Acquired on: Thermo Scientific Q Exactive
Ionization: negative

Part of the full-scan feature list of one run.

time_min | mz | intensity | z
14.33 | 751.912 | 3.4e5 | -
14.33 | 622.006 | 2.7e5 | -
14.33 | 746.902 | 2.6e5 | -
14.33 | 174.947 | 2.6e5 | -
14.33 | 649.099 | 2.4e5 | -
14.33 | 469.351 | 2.3e5 | -
14.33 | 465.986 | 2.3e5 | -
14.33 | 773.894 | 1.2e5 | -
14.35 | 841.095 | 8.7e5 | -
14.35 | 713.958 | 8.6e5 | -
14.35 | 521.024 | 7.7e5 | -
14.35 | 599.936 | 6.9e5 | -
14.35 | 468.446 | 6.5e5 | -
14.35 | 465.899 | 6.2e5 | -
14.35 | 160.962 | 5.8e5 | -
14.35 | 550.449 | 5.8e5 | -
14.35 | 252.490 | 4.2e5 | -
14.35 | 258.913 | 4.0e5 | -
14.35 | 684.989 | 3.8e5 | -
14.35 | 283.028 | 3.3e5 | -
14.35 | 671.910 | 3.2e5 | -
14.35 | 692.931 | 3.2e5 | -
14.35 | 599.895 | 3.1e5 | -
14.35 | 735.939 | 3.0e5 | -
14.35 | 662.422 | 2.9e5 | 2
14.35 | 753.914 | 2.7e5 | -
14.35 | 387.531 | 2.6e5 | -
14.35 | 819.028 | 2.6e5 | -
14.35 | 544.038 | 2.5e5 | -
14.35 | 487.423 | 2.5e5 | -
14.35 | 722.899 | 1.4e5 | -
14.37 | 97.001 | 9.1e5 | -
14.37 | 509.448 | 7.8e5 | 2
14.37 | 487.922 | 7.3e5 | -
14.37 | 562.026 | 6.0e5 | -
14.37 | 618.915 | 4.4e5 | -
14.37 | 692.888 | 3.9e5 | -
14.37 | 78.982 | 3.4e5 | -
14.37 | 629.906 | 2.9e5 | -
14.37 | 283.113 | 2.9e5 | -
14.37 | 510.492 | 2.8e5 | -
14.37 | 440.955 | 2.6e5 | -
14.37 | 674.454 | 2.5e5 | -
14.37 | 488.009 | 1.4e5 | -
14.37 | 599.980 | 1.3e5 | -
14.40 | 386.942 | 7.5e5 | -
14.40 | 424.981 | 7.3e5 | -
14.40 | 178.895 | 7.0e5 | -
14.40 | 730.844 | 6.9e5 | -
14.40 | 610.928 | 6.6e5 | -
14.40 | 856.894 | 5.8e5 | -
14.40 | 834.912 | 4.8e5 | -
14.40 | 655.020 | 4.2e5 | -
14.40 | 812.847 | 4.1e5 | -
14.40 | 591.451 | 3.8e5 | -
14.40 | 643.485 | 3.7e5 | -
14.40 | 872.867 | 3.1e5 | -
14.40 | 260.839 | 3.0e5 | -
14.40 | 817.940 | 2.9e5 | -
14.40 | 603.027 | 1.3e5 | -
14.42 | 591.950 | 7.1e5 | -
14.42 | 640.938 | 6.8e5 | -
14.42 | 774.892 | 6.5e5 | -
14.42 | 517.933 | 6.4e5 | -
14.42 | 651.929 | 5.8e5 | -
14.42 | 681.941 | 5.5e5 | -
14.42 | 790.949 | 4.9e5 | -
14.42 | 703.964 | 4.5e5 | -
14.42 | 581.460 | 4.3e5 | -
14.42 | 577.912 | 4.3e5 | -
14.42 | 457.954 | 4.1e5 | -
14.42 | 670.948 | 3.7e5 | -
14.42 | 561.482 | 3.7e5 | -
14.42 | 621.919 | 3.5e5 | -
14.42 | 976.936 | 3.4e5 | -
14.42 | 703.921 | 3.4e5 | -
14.42 | 536.911 | 3.4e5 | -
14.42 | 364.736 | 3.0e5 | -
14.42 | 602.483 | 2.8e5 | -
14.42 | 938.897 | 2.7e5 | -
14.44 | 662.961 | 7.5e5 | -
14.44 | 812.931 | 6.4e5 | 1
14.44 | 629.947 | 6.1e5 | -
14.44 | 558.935 | 5.9e5 | -
14.44 | 468.703 | 5.6e5 | -
14.44 | 894.932 | 5.4e5 | -
14.44 | 122.022 | 4.3e5 | -
14.44 | 540.458 | 4.2e5 | -
14.44 | 856.977 | 4.2e5 | -
14.44 | 499.457 | 3.9e5 | -
14.44 | 479.479 | 3.0e5 | -
14.46 | 673.952 | 8.6e5 | -
14.46 | 520.480 | 4.4e5 | -
14.46 | 622.462 | 3.7e5 | -
14.46 | 837.957 | 3.4e5 | -
14.46 | 857.968 | 3.2e5 | -
14.46 | 790.864 | 2.5e5 | -
14.46 | 155.032 | 2.3e5 | -
14.49 | 652.960 | 6.4e5 | -
14.49 | 562.970 | 6.3e5 | 2
14.49 | 526.924 | 5.0e5 | -
14.49 | 763.942 | 3.4e5 | -
14.49 | 623.967 | 3.3e5 | -
14.49 | 722.983 | 3.2e5 | -
14.49 | 604.473 | 2.8e5 | -
14.49 | 570.958 | 2.7e5 | -
14.51 | 672.969 | 8.0e5 | -
14.51 | 755.956 | 7.8e5 | -
14.51 | 198.975 | 5.2e5 | -
14.51 | 570.986 | 4.6e5 | -
14.51 | 521.969 | 3.7e5 | -
14.51 | 694.003 | 3.3e5 | -
14.51 | 504.942 | 3.3e5 | -
14.51 | 872.951 | 3.2e5 | -
14.51 | 532.981 | 2.7e5 | -
14.51 | 861.960 | 2.6e5 | -
14.51 | 886.987 | 2.5e5 | -
14.51 | 529.984 | 2.1e5 | -
14.51 | 896.018 | 1.7e5 | -
14.53 | 767.978 | 9.3e5 | -
14.53 | 82.003 | 5.9e5 | -
14.53 | 612.974 | 2.8e5 | -
14.53 | 735.506 | 2.5e5 | -
14.53 | 140.009 | 2.3e5 | -
14.55 | 726.976 | 9.5e5 | 2
14.55 | 591.991 | 8.9e5 | -
14.55 | 808.979 | 8.7e5 | -
14.55 | 280.978 | 8.1e5 | -
14.55 | 849.980 | 6.7e5 | -
14.55 | 746.985 | 5.6e5 | -
14.55 | 686.476 | 4.1e5 | -
14.55 | 763.985 | 3.5e5 | -
14.55 | 681.982 | 3.3e5 | -
14.55 | 265.016 | 1.5e5 | -
14.55 | 101.024 | 1.2e5 | -
14.55 | 97.346 | 1.1e5 | -
14.57 | 209.004 | 8.5e5 | -
14.57 | 754.973 | 6.9e5 | -
14.57 | 652.010 | 6.0e5 | -
14.57 | 526.044 | 6.0e5 | -
14.57 | 548.026 | 4.4e5 | -
14.57 | 570.007 | 4.3e5 | -
14.57 | 734.962 | 4.2e5 | -
14.57 | 879.962 | 4.0e5 | -
14.57 | 734.013 | 3.7e5 | -
14.57 | 690.050 | 3.2e5 | -
14.57 | 282.806 | 2.0e5 | -
14.57 | 779.959 | 1.7e5 | -
14.60 | 227.086 | 5.6e5 | -
14.60 | 466.023 | 5.2e5 | -
14.60 | 630.029 | 4.1e5 | -
14.60 | 204.988 | 3.3e5 | -
14.60 | 250.045 | 1.6e5 | -
14.60 | 776.507 | 1.6e5 | -
14.60 | 694.504 | 1.1e5 | -
14.62 | 570.091 | 7.8e5 | -
14.62 | 920.084 | 6.4e5 | -
14.62 | 488.088 | 4.9e5 | -
14.62 | 608.047 | 4.5e5 | -
14.62 | 816.016 | 4.2e5 | -
14.62 | 144.024 | 4.1e5 | -
14.62 | 733.012 | 3.7e5 | -
14.62 | 354.030 | 3.0e5 | -
14.62 | 120.020 | 2.7e5 | -
14.62 | 898.019 | 1.5e5 | -
14.64 | 286.991 | 4.6e5 | -
14.64 | 362.038 | 4.1e5 | -
14.64 | 97.026 | 1.6e5 | -
14.64 | 115.076 | 1.4e5 | -
14.66 | 411.990 | 4.6e5 | -
14.66 | 764.528 | 3.0e5 | -
14.66 | 614.985 | 2.4e5 | -
14.66 | 762.961 | 1.3e5 | -
14.68 | 768.479 | 4.4e5 | -
14.68 | 674.495 | 4.4e5 | -
14.68 | 197.048 | 1.5e5 | -
14.71 | 569.005 | 6.2e5 | -
14.71 | 645.474 | 5.3e5 | -
14.71 | 817.007 | 5.3e5 | -
14.71 | 633.494 | 5.2e5 | -
14.71 | 814.016 | 5.2e5 | -
14.71 | 551.436 | 5.1e5 | -
14.71 | 686.476 | 3.9e5 | -
14.71 | 828.988 | 3.8e5 | -
14.71 | 899.008 | 3.7e5 | -
14.71 | 646.017 | 3.2e5 | -
14.71 | 845.987 | 2.8e5 | -
14.71 | 932.483 | 2.5e5 | -
14.71 | 226.027 | 1.5e5 | -
14.71 | 258.047 | 1.4e5 | -
14.73 | 890.981 | 5.4e5 | -
14.73 | 977.019 | 5.2e5 | -
14.73 | 836.977 | 5.1e5 | -
14.73 | 576.997 | 3.4e5 | -
14.73 | 804.986 | 2.8e5 | -
14.73 | 92.034 | 1.5e5 | -
14.73 | 858.511 | 1.4e5 | -
14.75 | 918.978 | 4.2e5 | -
14.75 | 138.020 | 3.2e5 | -
14.75 | 832.980 | 1.4e5 | -
